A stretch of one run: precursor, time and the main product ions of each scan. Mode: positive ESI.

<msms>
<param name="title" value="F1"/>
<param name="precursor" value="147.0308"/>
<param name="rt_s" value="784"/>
<masses>124.013 123.963 147.031 91.052 142.026 119.083 105.065 64.928 97.003 122.017</masses>
<heights>100 18 17 9 8 7 6 5 4 3</heights>
</msms>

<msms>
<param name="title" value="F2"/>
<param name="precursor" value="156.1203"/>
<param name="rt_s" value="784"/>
<masses>91.055 73.047 77.042 59.031 133.103 61.011 114.070 75.026 93.033 79.021 100.053 156.120 72.937 85.075 72.081 113.960 105.068 115.090 114.961 116.049</masses>
<heights>100 44 43 34 23 21 18 17 17 11 11 6 5 5 4 4 4 3 3 3</heights>
</msms>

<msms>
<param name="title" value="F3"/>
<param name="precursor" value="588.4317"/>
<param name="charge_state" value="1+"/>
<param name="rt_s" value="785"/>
<masses>89.058 147.102 59.049 184.073 205.143 87.042 117.088 86.095 57.034 103.070 130.085 129.089 101.055</masses>
<heights>100 36 35 11 10 8 5 4 4 4 4 3 3</heights>
</msms>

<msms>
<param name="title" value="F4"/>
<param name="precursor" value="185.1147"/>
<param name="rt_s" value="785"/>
<masses>185.115 116.969 114.953 84.958 115.961 117.976 161.970 132.966 139.988 133.974 143.997 74.938 70.065 98.957 140.996 143.959 93.033 57.070 92.945 102.965 148.962 155.983 58.943 125.984 162.007 156.991 69.070 75.945</masses>
<heights>100 78 67 48 39 36 33 29 20 9 9 8 8 8 7 7 7 6 6 6 5 5 5 5 5 5 5 4</heights>
</msms>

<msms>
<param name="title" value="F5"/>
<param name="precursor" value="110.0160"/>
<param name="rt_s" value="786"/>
<masses>87.002 77.999 96.006 68.058 82.065 67.054 82.073 110.016 83.060</masses>
<heights>100 17 14 12 11 9 6 4 3</heights>
</msms>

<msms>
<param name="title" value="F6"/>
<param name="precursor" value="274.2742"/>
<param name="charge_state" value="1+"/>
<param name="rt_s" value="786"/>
<masses>274.274 144.044 88.074 70.065 106.082 57.070 162.055 83.049 256.263 102.086 71.086 118.062 242.027</masses>
<heights>100 39 14 9 7 6 4 4 4 4 3 3 1</heights>
</msms>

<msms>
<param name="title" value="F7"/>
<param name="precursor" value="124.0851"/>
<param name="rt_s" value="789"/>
<masses>124.085 96.041 83.060 112.035 80.049 59.928 68.050 107.056 59.944 68.929 66.034 105.125 107.115 103.073 75.994 59.926</masses>
<heights>100 11 9 9 5 1 1 1 1 1 1 1 1 1 1 1</heights>
</msms>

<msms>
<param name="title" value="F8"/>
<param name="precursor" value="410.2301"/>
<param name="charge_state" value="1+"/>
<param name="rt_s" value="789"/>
<masses>238.217 98.056 184.073 86.095 69.070</masses>
<heights>100 17 13 7 4</heights>
</msms>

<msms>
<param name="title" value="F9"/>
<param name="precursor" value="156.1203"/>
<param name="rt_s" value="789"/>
<masses>91.055 77.042 73.047 59.031 133.103 114.070 61.011 93.033 75.026 100.053 79.021 156.120 72.081 72.937 115.090 85.075 105.068 113.960</masses>
<heights>100 45 40 30 23 20 18 16 16 10 9 6 4 4 4 3 3 3</heights>
</msms>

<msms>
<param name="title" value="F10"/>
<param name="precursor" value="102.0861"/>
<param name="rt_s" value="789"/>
<masses>102.086 58.065 56.965 79.018 87.066 88.021 74.060 74.097 70.013 60.045 56.050 57.070 84.080 72.045 85.027 59.073 72.081 60.081</masses>
<heights>100 22 22 13 13 5 5 4 4 2 2 2 1 1 1 1 1 1</heights>
</msms>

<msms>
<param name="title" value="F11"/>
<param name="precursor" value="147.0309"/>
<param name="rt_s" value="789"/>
<masses>124.013 147.031 123.963 142.026 91.052 105.065 119.083 64.927 122.017</masses>
<heights>100 19 15 8 7 6 5 5 3</heights>
</msms>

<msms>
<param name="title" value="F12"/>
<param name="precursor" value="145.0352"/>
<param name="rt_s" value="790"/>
<masses>122.017 121.964 62.929 145.035 86.095 97.003 140.030 128.105 105.065 117.066 103.950 124.022 78.997 86.059 104.003</masses>
<heights>100 56 23 17 10 7 6 5 5 4 4 4 4 4 3</heights>
</msms>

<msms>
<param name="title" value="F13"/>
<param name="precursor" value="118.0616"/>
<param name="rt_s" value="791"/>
<masses>59.073 58.065 118.062 100.108 53.039 72.081 91.052 95.046</masses>
<heights>100 91 34 15 11 9 7 7</heights>
</msms>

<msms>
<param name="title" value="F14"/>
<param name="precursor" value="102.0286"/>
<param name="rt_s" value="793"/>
<masses>56.965 58.065 79.018 87.066 74.060 88.021 74.097 70.013 60.045 84.080 85.027 59.073 60.081 72.045 56.050 57.070 72.081</masses>
<heights>100 89 56 55 24 24 16 14 10 7 6 6 6 6 5 5 3</heights>
</msms>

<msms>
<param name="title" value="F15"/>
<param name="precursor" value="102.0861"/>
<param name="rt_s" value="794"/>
<masses>102.086 56.965 58.065 87.066 79.018 88.021 74.060 74.097 70.013 60.045 56.050 59.073 84.080 85.027 57.070 60.081 72.081</masses>
<heights>100 20 20 12 11 6 5 4 3 2 1 1 1 1 1 1 1</heights>
</msms>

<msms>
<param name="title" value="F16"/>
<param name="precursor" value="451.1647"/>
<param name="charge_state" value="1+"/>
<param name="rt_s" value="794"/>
<masses>395.102 331.130 175.015 83.049 184.073 165.031 377.091 117.007 57.070 86.095 339.039 387.193 433.154 135.019 147.021 71.049 275.068 55.055 82.989 321.029 231.078 313.120 181.026 451.163 124.998 227.047 84.080 72.081</masses>
<heights>100 100 94 70 57 54 52 31 26 21 21 18 17 16 14 13 13 13 12 11 9 9 9 8 8 8 6 6</heights>
</msms>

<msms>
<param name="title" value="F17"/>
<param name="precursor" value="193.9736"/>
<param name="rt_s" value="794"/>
<masses>135.043 58.065 107.044</masses>
<heights>100 24 9</heights>
</msms>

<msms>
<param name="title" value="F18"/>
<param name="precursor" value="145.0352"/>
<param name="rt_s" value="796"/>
<masses>122.017 121.963 62.929 145.035 86.095 97.003 117.066 103.950 105.065 78.997 93.033 86.059 91.052</masses>
<heights>100 58 24 20 7 7 6 5 5 4 4 3 3</heights>
</msms>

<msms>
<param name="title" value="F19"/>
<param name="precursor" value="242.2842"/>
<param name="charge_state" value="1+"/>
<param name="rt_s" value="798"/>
<masses>242.284 71.086 57.070 130.158 158.190 186.222 102.123 69.070 84.080</masses>
<heights>100 17 17 4 3 1 1 1 1</heights>
</msms>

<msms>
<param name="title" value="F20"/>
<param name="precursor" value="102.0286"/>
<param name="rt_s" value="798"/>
<masses>56.965 58.065 79.018 87.066 74.060 88.021 74.097 70.013 60.045 84.080 56.050 59.073 85.027 72.045 72.081 60.081 97.003 60.958</masses>
<heights>100 94 62 57 28 27 17 13 9 6 6 6 5 4 4 4 3 3</heights>
</msms>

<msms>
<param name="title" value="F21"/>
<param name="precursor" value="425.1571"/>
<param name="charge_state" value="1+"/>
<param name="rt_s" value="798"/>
<masses>425.157 90.974 184.073 220.935 86.095 288.922 279.063 337.105 289.105 124.998 119.047 305.100 293.078 71.049 271.094 72.081 84.080 299.123 123.039 70.065 89.058 81.069 111.038 407.222 60.081 104.102 91.052 98.980</masses>
<heights>100 12 11 8 5 4 3 3 2 2 2 1 1 1 1 1 1 1 1 1 1 1 1 1 1 1 1 1</heights>
</msms>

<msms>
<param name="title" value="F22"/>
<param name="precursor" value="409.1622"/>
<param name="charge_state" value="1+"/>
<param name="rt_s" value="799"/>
<masses>409.162 184.073 86.095 72.081 124.998 341.179 84.080 87.042 100.071 136.052 69.070 55.055 95.082 391.228 60.081 90.974 56.965 317.209 104.102 171.149 70.065 80.947 289.104 81.069 91.052 58.066</masses>
<heights>100 14 6 2 2 2 1 1 1 1 1 1 1 1 1 1 1 1 1 1 1 1 1 1 1 1</heights>
</msms>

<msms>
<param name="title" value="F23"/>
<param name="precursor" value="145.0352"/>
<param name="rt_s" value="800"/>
<masses>122.017 121.964 62.929 145.035 97.003 86.095 103.950 140.030 117.067 105.065</masses>
<heights>100 55 19 14 9 8 6 5 4 3</heights>
</msms>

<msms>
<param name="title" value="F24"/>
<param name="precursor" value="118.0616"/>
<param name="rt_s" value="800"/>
<masses>59.073 58.065 118.062 100.108 53.039 72.081 95.046 62.073 91.052 76.933</masses>
<heights>100 87 36 14 10 10 7 6 4 3</heights>
</msms>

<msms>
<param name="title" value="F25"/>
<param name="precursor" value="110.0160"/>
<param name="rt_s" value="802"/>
<masses>87.002 77.999 96.006 82.065 110.016 67.054 68.058 82.073</masses>
<heights>100 16 13 8 6 5 4 4</heights>
</msms>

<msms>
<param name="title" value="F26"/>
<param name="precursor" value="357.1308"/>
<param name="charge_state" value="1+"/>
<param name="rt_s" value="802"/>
<masses>357.131 90.974 220.935 85.027 184.073 86.095 288.922 60.081 86.030 81.069 124.998 72.081 84.080 67.054 95.082 93.033 93.067 69.070 79.054 55.055 91.052 105.065 75.026 121.098</masses>
<heights>100 46 37 19 18 8 7 5 4 4 3 3 3 3 3 2 2 2 2 2 2 2 2 1</heights>
</msms>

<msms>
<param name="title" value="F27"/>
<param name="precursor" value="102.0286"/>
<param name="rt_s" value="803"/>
<masses>56.965 58.065 87.066 79.018 88.021 74.097 74.060 70.013 60.045 56.050 57.070 59.073 84.080 72.081 60.081 85.027 60.958</masses>
<heights>100 90 61 57 24 21 18 15 8 6 6 5 4 4 4 4 3</heights>
</msms>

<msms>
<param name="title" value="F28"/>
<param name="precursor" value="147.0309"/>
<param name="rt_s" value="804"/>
<masses>124.013 147.031 123.963 142.026 91.052 119.083 64.928 105.065 122.017 73.029</masses>
<heights>100 21 14 10 8 6 5 4 4 3</heights>
</msms>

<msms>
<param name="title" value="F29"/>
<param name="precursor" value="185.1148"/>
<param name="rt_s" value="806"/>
<masses>185.115 116.968 114.953 115.961 84.958 117.976 132.966 161.970 139.988 98.957 140.996 133.974 148.962 74.938 143.997 156.991 57.070 58.943 92.945 69.070 125.984 143.959 70.065 102.951 155.983 157.101 83.085 162.007</masses>
<heights>100 90 68 44 43 37 33 30 23 10 9 9 8 8 7 7 7 7 6 6 6 6 5 5 5 5 5 4</heights>
</msms>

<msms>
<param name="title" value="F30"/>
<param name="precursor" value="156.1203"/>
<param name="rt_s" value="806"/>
<masses>91.055 73.047 77.042 59.031 133.103 61.011 75.026 114.070 93.033 100.053 79.021 156.120 105.068 115.090 72.081 85.075</masses>
<heights>100 52 48 37 25 21 20 19 13 11 8 7 4 4 3 3</heights>
</msms>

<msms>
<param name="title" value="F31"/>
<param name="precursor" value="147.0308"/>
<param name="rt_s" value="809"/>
<masses>124.013 147.031 123.963 142.025 119.083 91.052 64.928 105.065 122.017</masses>
<heights>100 23 15 10 8 7 7 6 4</heights>
</msms>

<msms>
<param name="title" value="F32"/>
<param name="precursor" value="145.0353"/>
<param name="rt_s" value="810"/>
<masses>122.017 121.964 62.929 145.035 86.095 117.066 103.950 97.003 84.959 128.105 105.065 71.049 91.052 120.962 140.030 130.077 115.051</masses>
<heights>100 75 21 11 10 8 7 6 5 4 4 4 3 3 3 3 3</heights>
</msms>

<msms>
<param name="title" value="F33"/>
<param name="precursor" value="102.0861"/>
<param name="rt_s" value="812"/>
<masses>102.086 56.965 58.065 87.066 79.018 88.021 74.060 74.097 70.013 60.045 56.050 84.080 57.070 85.027 72.045 59.073 72.081 85.064</masses>
<heights>100 22 20 14 13 6 5 4 3 2 2 2 1 1 1 1 1 1</heights>
</msms>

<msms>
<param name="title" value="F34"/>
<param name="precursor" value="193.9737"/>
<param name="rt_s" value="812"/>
<masses>135.043 58.065 107.044</masses>
<heights>100 27 8</heights>
</msms>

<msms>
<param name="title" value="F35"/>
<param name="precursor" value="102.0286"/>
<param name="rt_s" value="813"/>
<masses>58.065 56.965 79.018 87.066 88.021 74.060 74.097 70.013 60.045 56.050 59.073 84.080 60.081 72.045 85.027 57.070</masses>
<heights>100 99 59 57 25 23 15 13 8 6 6 5 5 4 4 4</heights>
</msms>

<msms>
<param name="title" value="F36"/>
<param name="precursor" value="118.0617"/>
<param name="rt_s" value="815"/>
<masses>59.073 58.065 118.062 100.108 53.039 72.081 95.046 62.074 105.040 74.097</masses>
<heights>100 93 41 14 12 9 7 4 3 3</heights>
</msms>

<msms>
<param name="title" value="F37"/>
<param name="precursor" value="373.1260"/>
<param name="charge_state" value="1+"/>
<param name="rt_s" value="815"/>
<masses>373.126 184.073 86.095 72.081 84.080 124.998 90.974 81.069 345.131 70.065 191.032 104.102 337.358 60.081 67.054 95.082 355.368 79.054 185.077 93.028 69.070 338.342 93.066 58.065 173.081 91.052 55.055 101.102</masses>
<heights>100 26 13 12 10 4 4 2 2 2 2 2 2 2 1 1 1 1 1 1 1 1 1 1 1 1 1 1</heights>
</msms>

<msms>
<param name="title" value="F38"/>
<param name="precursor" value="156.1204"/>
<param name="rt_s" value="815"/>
<masses>91.055 73.047 77.042 59.032 133.103 61.011 75.026 114.070 93.033 100.053 79.021 156.120 105.069 72.937 115.090 116.049</masses>
<heights>100 52 46 39 24 21 20 20 15 11 10 5 4 4 3 3</heights>
</msms>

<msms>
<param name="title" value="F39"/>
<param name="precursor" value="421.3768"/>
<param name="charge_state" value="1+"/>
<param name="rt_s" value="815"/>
<masses>421.376 184.073 86.095 124.998 72.081 90.974 341.179 80.947 84.080 100.071 81.069 95.082 67.054 158.964 70.065 112.108 57.070 216.923 98.980 69.070 104.102 185.077 60.081 171.149 98.092 155.010 87.098 93.067</masses>
<heights>100 38 20 7 6 5 5 4 4 4 3 3 2 2 2 2 2 2 2 2 1 1 1 1 1 1 1 1</heights>
</msms>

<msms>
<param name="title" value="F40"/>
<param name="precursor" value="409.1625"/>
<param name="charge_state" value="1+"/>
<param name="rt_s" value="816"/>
<masses>409.162 184.073 86.095 124.998 72.081 338.325 341.179 95.082 81.069 84.080 60.081 70.065 289.105 100.071 67.054 93.067 391.228 104.102 185.077 237.110 80.947 57.070 251.125 337.322 71.073 109.097</masses>
<heights>100 15 7 3 2 2 1 1 1 1 1 1 1 1 1 1 1 1 1 1 1 1 1 1 1 1</heights>
</msms>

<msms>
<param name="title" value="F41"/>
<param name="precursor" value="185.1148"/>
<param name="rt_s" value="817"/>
<masses>116.968 185.115 114.953 115.961 84.958 117.976 132.966 161.970 139.988 133.974 98.957 140.996 74.938 156.991 58.943 148.962 143.959 57.070 143.997 155.983 70.065 125.984 69.070 102.965 162.007 92.945 150.977 58.065</masses>
<heights>100 87 73 50 49 45 43 35 23 12 11 11 10 10 9 9 9 8 8 8 8 7 7 7 6 6 5 5</heights>
</msms>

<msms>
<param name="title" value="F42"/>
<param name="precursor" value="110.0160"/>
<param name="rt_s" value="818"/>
<masses>87.002 77.999 82.065 96.006 110.016 68.058 92.047 90.945 99.009 104.999</masses>
<heights>100 15 13 13 8 4 4 4 3 3</heights>
</msms>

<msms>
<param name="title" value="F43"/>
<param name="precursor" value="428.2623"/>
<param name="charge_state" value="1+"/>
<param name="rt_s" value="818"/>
<masses>428.262 184.073 410.251 86.095 308.219 124.998 72.081 60.081 84.080 81.069 100.071 104.102 185.077 70.065 58.065 67.054 226.069 91.052 95.082</masses>
<heights>100 22 16 10 4 3 3 2 2 1 1 1 1 1 1 1 1 1 1</heights>
</msms>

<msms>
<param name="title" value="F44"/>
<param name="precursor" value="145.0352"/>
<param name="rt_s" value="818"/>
<masses>122.017 121.964 62.929 145.035 86.095 97.003 140.030 103.950 105.065 99.040 117.066 91.052 84.958 78.997 72.044</masses>
<heights>100 68 20 14 12 7 5 5 5 4 4 4 4 3 3</heights>
</msms>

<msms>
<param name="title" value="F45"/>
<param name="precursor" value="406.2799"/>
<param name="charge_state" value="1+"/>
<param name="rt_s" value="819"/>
<masses>144.066 184.073 126.053 84.043 96.041 322.238 86.095 124.998 310.238 370.259 292.227 109.024 69.070 72.081 388.269 83.085 352.248 70.065 104.102 99.040 84.080 81.069 98.056 97.097 304.227 95.082 185.077 81.033</masses>
<heights>100 61 39 31 30 30 27 11 10 10 9 9 8 7 6 6 6 6 5 5 5 5 5 4 4 4 4 4</heights>
</msms>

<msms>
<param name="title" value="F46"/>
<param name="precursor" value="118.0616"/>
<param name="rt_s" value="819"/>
<masses>59.073 58.065 118.062 100.108 53.039 72.081 95.046 62.074 91.052 105.040</masses>
<heights>100 88 43 16 13 10 7 5 4 3</heights>
</msms>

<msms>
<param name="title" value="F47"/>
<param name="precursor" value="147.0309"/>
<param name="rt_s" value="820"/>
<masses>124.013 147.031 123.963 142.026 91.052 119.083 64.927 69.034 105.065 122.017</masses>
<heights>100 21 21 10 8 8 6 5 4 4</heights>
</msms>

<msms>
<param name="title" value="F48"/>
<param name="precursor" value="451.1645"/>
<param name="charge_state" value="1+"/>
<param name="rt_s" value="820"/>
<masses>175.015 331.130 395.102 83.048 184.073 387.193 433.154 165.031 451.164 117.007 377.091 57.070 86.095 147.021 71.049 181.026 135.020 339.039 55.055 275.068 231.078 82.989 227.047 124.998 147.117 313.120 321.029 101.054</masses>
<heights>100 84 75 59 49 46 42 41 39 31 31 22 21 15 14 13 12 11 10 10 10 9 8 8 7 7 7 7</heights>
</msms>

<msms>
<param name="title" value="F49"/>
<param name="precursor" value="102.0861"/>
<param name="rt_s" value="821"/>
<masses>102.086 56.965 58.066 87.066 79.018 88.021 74.060 70.013 74.097 60.045 84.080 56.050 72.045 59.073 85.027 57.070 60.081 72.081 85.064 60.958</masses>
<heights>100 21 21 14 11 6 5 4 4 2 1 1 1 1 1 1 1 1 1 1</heights>
</msms>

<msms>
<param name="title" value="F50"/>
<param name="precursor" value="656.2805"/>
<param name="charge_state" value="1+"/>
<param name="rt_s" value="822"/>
<masses>357.056 195.003 184.073 86.095 277.089 124.998</masses>
<heights>100 60 22 7 6 4</heights>
</msms>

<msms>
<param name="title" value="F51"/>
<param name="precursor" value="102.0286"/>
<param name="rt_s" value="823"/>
<masses>56.965 58.065 87.066 79.018 88.021 74.060 74.097 70.013 60.045 84.080 59.073 72.044 85.027 72.081 56.050 57.070</masses>
<heights>100 96 68 56 30 23 19 18 8 7 6 6 5 5 5 5</heights>
</msms>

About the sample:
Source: Caenorhabditis elegans
Instrument: Q Exactive HF
Preparation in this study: Methanol extraction of lyophilized worm pellets or spent medium; Vanquish UHPLC, Hypersil GOLD C18, water-acetonitrile with 0.1% formic acid; Q Exactive HF, positive mode, MS2 acquisition.
Study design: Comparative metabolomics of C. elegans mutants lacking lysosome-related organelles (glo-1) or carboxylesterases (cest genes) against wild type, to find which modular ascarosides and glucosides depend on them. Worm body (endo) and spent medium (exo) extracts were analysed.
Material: worm body (endo-metabolome)
Genotype: cest-33 mutant
Method: positive ion mode
Project: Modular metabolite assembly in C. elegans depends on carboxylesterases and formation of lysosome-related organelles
